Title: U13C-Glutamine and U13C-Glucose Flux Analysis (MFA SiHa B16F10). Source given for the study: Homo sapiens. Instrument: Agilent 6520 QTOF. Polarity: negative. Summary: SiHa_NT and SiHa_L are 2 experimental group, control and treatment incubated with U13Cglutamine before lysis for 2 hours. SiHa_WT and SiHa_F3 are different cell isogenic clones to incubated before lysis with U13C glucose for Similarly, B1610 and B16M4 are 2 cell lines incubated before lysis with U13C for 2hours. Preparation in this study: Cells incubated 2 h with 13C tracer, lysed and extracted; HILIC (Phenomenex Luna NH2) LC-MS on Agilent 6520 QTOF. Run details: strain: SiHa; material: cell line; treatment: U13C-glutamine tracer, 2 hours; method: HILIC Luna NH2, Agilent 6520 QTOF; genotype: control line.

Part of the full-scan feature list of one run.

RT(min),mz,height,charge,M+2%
9.37,328.150,3.1e3,-,-
9.37,373.117,1.1e3,-,-
9.37,310.083,1.0e3,-,-
9.37,372.133,9.8e2,-,-
9.39,131.076,2.6e3,-,-
9.39,217.112,2.1e3,-,-
9.39,387.061,9.5e2,-,-
9.40,248.045,1.8e3,-,-
9.40,808.561,1.8e3,-,-
9.40,225.084,1.2e3,-,-
9.40,413.056,1.0e3,-,-
9.42,298.989,2.7e3,-,-
9.42,186.110,1.3e3,-,-
9.42,364.123,1.3e3,-,-
9.42,503.170,1.2e3,1,-
9.44,300.038,2.6e3,-,-
9.44,292.073,1.6e3,-,-
9.44,224.010,1.5e3,-,-
9.44,114.023,1.4e3,-,-
9.44,271.977,1.4e3,-,-
9.44,804.583,1.2e3,-,-
9.44,144.048,1.2e3,-,-
9.44,203.052,1.0e3,-,-
9.45,181.051,2.0e3,-,-
9.45,242.081,1.2e3,-,-
9.45,283.090,1.0e3,-,-
9.45,267.992,9.9e2,-,-
9.47,419.086,1.9e3,1,-
9.47,279.078,1.4e3,-,-
9.47,190.053,1.1e3,-,-
9.49,405.070,2.4e3,-,-
9.49,192.997,2.2e3,-,-
9.49,344.086,2.1e3,-,-
9.49,89.025,1.6e3,-,-
9.49,130.052,1.6e3,-,-
9.49,222.014,1.1e3,-,-
9.49,806.587,1.0e3,-,-
9.50,297.145,1.5e3,-,-
9.50,148.990,1.4e3,-,-
9.50,1010.026,1.2e3,1,-
9.50,203.019,1.1e3,-,-
9.50,272.974,9.2e2,-,-
9.52,802.564,1.7e3,-,-
9.52,381.104,1.3e3,-,-
9.52,225.082,9.2e2,-,-
9.54,287.988,1.4e3,-,-
9.54,373.065,9.4e2,-,-
9.57,128.039,9.0e2,-,-
9.60,180.063,1.4e3,-,-
9.60,297.148,1.1e3,-,-
9.62,217.033,1.4e3,-,-
9.62,465.173,9.9e2,-,-
9.64,524.297,2.6e3,-,-
9.64,232.081,1.6e3,-,-
9.64,318.132,9.7e2,-,-
9.65,326.033,1.1e3,-,-
9.65,129.021,9.2e2,-,-
9.67,345.094,2.3e3,-,-
9.67,818.589,1.8e3,-,-
9.67,465.163,1.2e3,-,-
9.67,327.030,9.8e2,-,-
9.69,180.066,1.8e3,-,-
9.69,325.033,1.8e3,-,-
9.69,221.054,1.1e3,-,-
9.69,225.086,1.0e3,-,-
9.70,227.200,1.2e3,-,-
9.70,171.137,8.9e2,-,-
9.72,757.918,1.6e3,2,-
9.72,288.069,1.2e3,-,-
9.75,160.061,2.7e3,-,-
9.75,819.593,9.9e2,-,-
9.77,304.064,1.8e3,-,-
9.79,522.281,1.7e3,-,-
9.79,325.036,1.3e3,-,-
9.79,232.076,1.3e3,-,-
9.79,177.041,1.0e3,-,-
9.80,406.157,1.5e3,-,-
9.80,451.179,1.1e3,-,-
9.82,439.166,2.3e3,-,-
9.82,844.604,1.1e3,-,-
9.84,465.171,2.2e3,-,-
9.84,161.993,1.4e3,-,-
9.84,324.073,1.2e3,-,-
9.84,331.267,1.0e3,-,-
9.85,558.361,1.6e3,-,-
9.85,331.129,1.4e3,-,-
9.85,144.032,1.3e3,-,-
9.85,399.060,1.2e3,-,-
9.85,278.065,1.2e3,-,-
9.87,276.062,2.5e3,-,-
9.87,216.086,2.5e3,1,-
9.87,147.084,1.6e3,-,-
9.87,804.605,1.6e3,-,-
9.89,549.175,1.7e3,1,-
9.89,392.290,1.1e3,-,-
9.90,277.102,2.5e3,-,-
9.90,126.017,1.5e3,-,-
9.90,104.035,1.2e3,-,-
9.92,439.177,2.5e3,-,-
9.92,444.203,1.9e3,-,-
9.92,225.090,1.4e3,-,-
9.92,144.029,1.1e3,-,-
9.92,211.075,1.1e3,-,-
9.94,446.193,2.1e3,-,-
9.94,281.102,1.8e3,-,-
9.94,812.970,1.1e3,2,-
9.94,235.182,9.4e2,-,-
9.95,277.105,2.0e3,-,-
9.95,345.115,1.8e3,-,-
9.95,391.172,1.3e3,-,-
9.95,289.060,1.2e3,-,-
9.95,275.105,1.1e3,-,-
9.95,171.137,1.1e3,-,-
9.95,143.107,1.0e3,-,-
9.97,131.046,1.8e3,-,-
9.97,240.084,1.6e3,-,-
9.97,316.112,1.3e3,-,-
9.97,146.031,1.1e3,-,-
9.99,1041.040,1.0e3,-,-
9.99,440.162,9.7e2,-,-
10.00,331.123,1.4e3,-,-
10.00,231.062,1.2e3,-,-
10.00,212.025,1.1e3,-,-
10.04,116.071,2.1e3,-,-
10.05,329.093,1.2e3,-,-
10.07,345.114,2.2e3,-,-
10.07,392.071,1.8e3,-,-
10.09,352.161,2.1e3,-,-
10.10,281.098,1.9e3,-,-
10.10,309.110,1.5e3,-,-
10.10,211.072,1.0e3,-,-
10.10,134.049,9.5e2,-,-
10.14,842.589,1.5e3,1,-
10.14,177.042,1.2e3,-,-
10.14,289.069,9.9e2,-,-
10.14,287.647,9.8e2,-,-
10.15,164.038,1.2e3,-,-
10.15,327.131,9.0e2,-,-
10.17,212.021,1.1e3,-,-
10.22,288.069,1.2e3,-,-
10.22,307.019,1.0e3,-,-
10.25,272.118,2.1e3,-,-
10.27,280.135,3.0e3,2,-
10.27,256.078,1.0e3,-,-
10.29,327.127,1.5e3,-,-
10.30,816.575,1.2e3,-,-
10.32,208.067,1.8e3,-,-
10.32,74.025,1.7e3,-,-
10.32,140.016,1.2e3,-,-
10.34,325.031,1.5e3,-,-
10.35,177.042,1.5e3,-,-
10.37,347.090,9.2e2,-,-
10.40,331.110,1.5e3,-,-
10.40,275.107,1.5e3,-,-
10.40,442.135,1.2e3,-,-
10.42,116.035,1.9e3,-,-
10.42,212.021,9.5e2,-,-
10.44,272.115,1.7e3,-,-
10.44,389.119,9.9e2,-,-
10.44,134.046,9.9e2,-,-
10.44,465.161,9.9e2,-,-
10.45,249.035,3.1e3,-,-
10.45,345.093,2.0e3,-,-
10.45,137.035,1.2e3,-,-
10.49,289.061,1.3e3,-,-
10.49,391.105,9.6e2,-,-
10.49,233.045,9.4e2,-,-
10.50,443.133,1.4e3,-,-
10.50,174.061,1.3e3,-,-
10.50,442.140,1.2e3,-,-
10.50,254.959,9.7e2,-,-
10.50,222.099,9.3e2,-,-
10.52,140.013,1.2e3,-,-
10.54,208.066,1.4e3,-,-
10.54,275.110,1.4e3,-,-
10.54,261.055,1.2e3,-,-
10.55,227.201,1.0e3,-,-
10.57,331.108,1.4e3,-,-
10.57,449.291,9.5e2,-,-
10.62,174.954,1.7e3,-,-
10.62,132.067,1.1e3,-,-
10.62,274.628,1.1e3,-,-
10.64,215.039,2.3e3,-,-
10.64,145.061,1.3e3,-,-
10.65,275.106,1.5e3,-,-
10.65,816.578,1.1e3,-,-
10.65,417.073,1.0e3,-,-
10.67,187.072,1.3e3,-,-
10.67,274.631,1.0e3,-,-
10.67,234.923,9.7e2,-,-
10.69,331.267,1.9e3,-,-
10.72,210.929,1.5e3,-,-
10.72,156.947,1.4e3,-,-
10.72,329.094,1.1e3,-,-
10.74,289.063,1.5e3,-,-
10.75,211.000,2.3e3,-,-
10.75,261.058,9.2e2,-,-
10.77,180.067,9.5e2,-,-
10.79,196.072,1.6e3,-,-
10.79,331.106,1.5e3,-,-
10.79,174.061,1.3e3,-,-
10.80,304.062,1.5e3,-,-
10.80,239.005,1.4e3,-,-
10.80,211.075,1.2e3,-,-
10.82,136.039,1.1e3,-,-
10.82,290.064,9.6e2,-,-
10.84,271.098,2.9e3,-,-
10.84,171.138,1.1e3,-,-
10.85,325.026,2.0e3,-,-
10.87,291.099,1.2e3,-,-
10.87,266.128,1.1e3,-,-
10.87,261.056,9.7e2,-,-
10.90,285.099,3.2e3,-,-
10.90,173.957,2.4e3,-,-
10.90,318.148,1.2e3,-,-
10.90,288.067,1.2e3,-,-
10.90,336.901,1.0e3,-,-
10.92,136.937,2.8e3,-,-
10.94,345.091,1.5e3,-,-
10.94,388.141,9.9e2,-,-
10.95,192.069,1.2e3,-,-
10.97,286.911,2.1e3,-,-
10.97,174.955,2.0e3,-,-
10.97,292.891,1.1e3,-,-
10.99,208.934,3.0e3,-,-
11.00,179.056,1.1e3,-,-
11.04,188.940,1.1e3,-,-
11.04,61.989,1.1e3,-,-
11.05,155.947,1.5e3,-,-
11.05,347.091,9.7e2,-,-
11.07,443.134,1.3e3,-,-
11.07,288.910,1.0e3,-,-
11.07,465.162,1.0e3,-,-
11.09,288.069,9.6e2,-,-
11.10,174.059,1.3e3,-,-
11.12,208.069,1.7e3,-,-
11.12,258.922,8.9e2,-,-
11.14,304.066,1.3e3,-,-
11.15,155.063,1.6e3,-,-
11.15,331.106,1.4e3,-,-
11.17,255.235,1.6e3,-,-
11.17,259.112,1.2e3,-,-
11.17,233.923,9.6e2,-,-
11.17,254.907,9.4e2,-,-
11.22,233.047,1.7e3,-,-
11.22,177.040,1.5e3,-,-
11.22,208.070,1.5e3,-,-
11.22,289.066,1.4e3,-,-
11.25,257.045,1.2e3,-,-
11.27,255.024,1.0e3,-,-
11.29,259.110,1.1e3,-,-
11.34,254.905,1.2e3,-,-
11.35,204.913,9.5e2,-,-
11.37,152.937,9.8e2,-,-
11.39,120.037,9.8e2,-,-
11.39,158.948,9.3e2,-,-
11.40,134.972,2.0e3,-,-
11.40,222.927,1.3e3,-,-
11.40,599.235,9.0e2,-,-
11.42,230.926,1.2e3,-,-
11.42,216.920,9.4e2,-,-
11.44,138.943,2.0e3,-,-
11.44,176.929,1.4e3,-,-
11.44,274.061,9.7e2,-,-
11.45,263.012,1.7e3,-,-
11.45,286.897,1.0e3,-,-
11.45,180.951,9.7e2,-,-
11.47,98.952,2.0e3,-,-
11.47,434.856,1.1e3,-,-
11.49,289.063,1.5e3,-,-
11.50,352.861,1.3e3,-,-
11.50,340.990,1.3e3,-,-
11.52,222.930,1.4e3,-,-
11.52,246.898,1.0e3,-,-
11.54,465.169,1.1e3,-,-
11.54,328.897,9.0e2,-,-
11.55,238.958,1.4e3,-,-
11.55,599.240,8.9e2,-,-
11.57,339.043,9.4e2,-,-
11.64,276.942,3.0e3,-,-
11.64,599.233,9.9e2,-,-
11.65,358.942,2.2e3,-,-
11.69,336.908,1.3e3,-,-
11.69,232.075,9.2e2,-,-
11.70,275.102,1.0e3,-,-
11.70,232.080,1.0e3,-,-
11.74,329.989,1.4e3,-,-
11.74,249.038,1.4e3,-,-
11.74,289.068,1.3e3,-,-
11.74,179.055,9.8e2,-,-
11.75,146.028,1.8e3,-,-
11.75,334.133,1.0e3,-,-
11.77,336.960,1.3e3,-,-
11.77,224.021,1.0e3,-,-
11.77,418.919,9.5e2,-,-
11.77,143.107,9.3e2,-,-
11.79,358.939,3.0e3,1,-
11.79,60.018,1.2e3,-,-
11.79,339.043,9.6e2,-,-
11.80,310.933,2.4e3,-,-
11.80,255.232,1.9e3,-,-
11.80,217.030,1.4e3,-,-
11.80,211.077,1.3e3,-,-
11.80,380.927,1.1e3,-,-
11.80,544.916,1.1e3,-,-
11.80,464.897,1.0e3,-,-
11.82,442.134,1.6e3,-,-
11.84,340.990,2.8e3,-,-
11.84,336.906,1.3e3,-,-
11.84,118.969,9.9e2,-,-
11.84,458.900,9.4e2,-,-
11.85,362.971,2.7e3,-,-
11.85,225.098,2.0e3,-,-
11.85,99.006,1.8e3,-,-
11.85,628.882,9.9e2,-,-
11.85,656.987,9.5e2,-,-
11.87,574.990,2.6e3,-,-
11.87,165.039,2.1e3,-,-
11.87,238.960,1.5e3,-,-
11.87,384.951,1.1e3,-,-
11.87,462.921,1.1e3,-,-
11.89,215.033,2.7e3,-,-
11.89,440.937,2.4e3,-,-
11.89,551.028,1.9e3,1,-
11.89,504.994,1.1e3,-,-
11.89,656.997,1.1e3,-,-
11.90,235.181,1.6e3,-,-
11.90,522.928,1.4e3,-,-
11.92,152.029,1.3e3,-,-
11.92,222.933,1.1e3,-,-
11.92,120.037,1.0e3,-,-
11.92,121.030,9.6e2,-,-
11.94,339.045,9.9e2,-,-
11.94,292.891,9.1e2,-,-
11.94,466.955,9.0e2,-,-
11.94,130.088,9.0e2,-,-
11.95,880.022,1.5e3,-,-
11.95,406.158,1.3e3,-,-
11.95,227.200,8.9e2,-,-
11.97,304.935,1.7e3,-,-
11.97,468.938,1.1e3,-,-
11.99,422.992,1.9e3,-,-
11.99,217.028,1.4e3,-,-
11.99,493.991,1.1e3,-,-
11.99,428.019,9.1e2,-,-
12.00,509.018,2.6e3,-,-
12.00,386.937,1.8e3,-,-
12.00,598.952,1.5e3,-,-
12.00,253.019,1.0e3,-,-
12.02,208.070,1.2e3,-,-
12.04,143.022,2.0e3,-,-
12.04,443.131,1.5e3,-,-
12.04,504.996,1.1e3,-,-
12.04,227.202,9.8e2,-,-
12.04,416.898,9.0e2,-,-
12.05,516.950,3.2e3,-,-
12.05,247.984,1.4e3,-,-
12.07,127.001,2.1e3,-,-
12.07,302.949,1.3e3,-,-
12.07,652.855,1.0e3,-,-
12.07,275.108,9.6e2,-,-
12.09,614.981,1.3e3,-,-
12.09,193.055,1.2e3,-,-
12.09,59.085,9.2e2,-,-
12.10,550.940,9.9e2,-,-
12.12,474.940,1.8e3,-,-
12.12,329.986,1.7e3,-,-
12.12,556.939,1.0e3,-,-
12.14,178.981,1.4e3,-,-
12.14,594.805,1.0e3,-,-
12.15,380.933,9.3e2,-,-
12.17,173.957,1.9e3,-,-
12.17,302.951,1.6e3,-,-
12.17,451.985,1.0e3,-,-
12.19,257.046,2.1e3,-,-
12.19,183.005,1.6e3,-,-
12.19,522.933,1.2e3,-,-
12.19,628.867,1.1e3,-,-
12.20,286.905,1.1e3,-,-
12.20,320.962,9.8e2,-,-
12.22,458.909,1.3e3,-,-
12.24,289.066,1.4e3,-,-
12.24,288.969,9.9e2,-,-
12.25,258.985,3.2e3,-,-
12.25,392.936,2.6e3,-,-
12.25,211.078,1.1e3,-,-
12.25,512.835,1.0e3,-,-
12.27,441.131,1.6e3,-,-
12.27,308.098,1.4e3,-,-
12.29,410.895,9.1e2,-,-
12.30,238.957,1.7e3,-,-
12.30,193.052,1.2e3,-,-
12.32,458.906,1.4e3,-,-
12.34,376.905,2.3e3,-,-
12.37,116.072,1.5e3,-,-
12.37,275.104,1.0e3,-,-
12.39,416.893,1.1e3,-,-
12.42,94.981,2.5e3,-,-
12.44,534.813,1.4e3,-,-
12.44,331.266,1.2e3,-,-
